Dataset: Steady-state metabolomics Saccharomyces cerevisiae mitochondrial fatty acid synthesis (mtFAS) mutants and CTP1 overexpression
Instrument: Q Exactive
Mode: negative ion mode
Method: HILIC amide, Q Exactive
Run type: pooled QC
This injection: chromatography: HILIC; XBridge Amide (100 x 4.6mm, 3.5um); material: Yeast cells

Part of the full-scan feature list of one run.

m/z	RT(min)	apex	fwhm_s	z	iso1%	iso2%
190.062	5.89	2.1e6	16	-	-	-
118.005	5.89	2.0e6	3	-	-	-
244.084	5.89	1.5e6	5	-	-	-
140.026	5.89	1.3e6	5	-	-	-
149.083	5.89	1.2e6	14	-	-	-
135.057	5.89	3.3e6	12	-	-	-
226.110	5.89	1.6e6	4	-	-	-
188.083	5.89	1.4e6	10	-	-	-
424.247	5.89	1.4e6	7	-	-	-
147.057	5.90	1.8e6	16	-	-	-
230.068	5.90	1.5e6	4	-	-	-
219.089	5.90	1.2e6	22	-	-	-
154.063	5.90	1.2e6	7	-	-	-
134.895	5.91	7.7e6	2	-	-	-
132.868	5.91	7.2e6	2	-	-	-
134.865	5.91	3.8e6	2	-	-	-
302.066	5.91	1.3e6	3	-	-	-
114.937	5.91	1.4e6	5	-	-	-
223.798	5.92	1.2e6	3	-	-	-
81.046	5.93	2.9e6	3	-	-	-
166.062	5.93	2.2e6	11	-	-	-
178.062	5.93	2.1e6	17	-	-	-
151.052	5.93	1.9e6	10	-	-	-
94.030	5.93	1.6e6	11	-	-	-
127.052	5.93	1.2e6	3	-	-	-
192.078	5.93	1.2e6	11	-	-	-
133.052	5.95	6.9e6	1	-	-	-
132.868	5.95	5.8e6	1	-	-	-
134.895	5.95	4.1e6	4	-	-	-
180.078	5.95	1.3e6	14	-	-	-
82.030	5.96	4.7e6	4	-	-	-
82.041	5.96	3.3e6	1	-	-	-
139.052	5.96	1.7e6	14	-	-	-
133.052	5.99	5.4e6	5	-	-	-
82.041	5.99	2.4e6	5	-	-	-
522.284	6.02	4.4e6	3	1	26	-
82.030	6.02	3.8e6	2	-	-	-
640.347	6.02	1.8e6	3	1	28	-
114.937	6.02	1.4e6	4	-	-	-
597.305	6.02	3.4e6	3	1	32	-
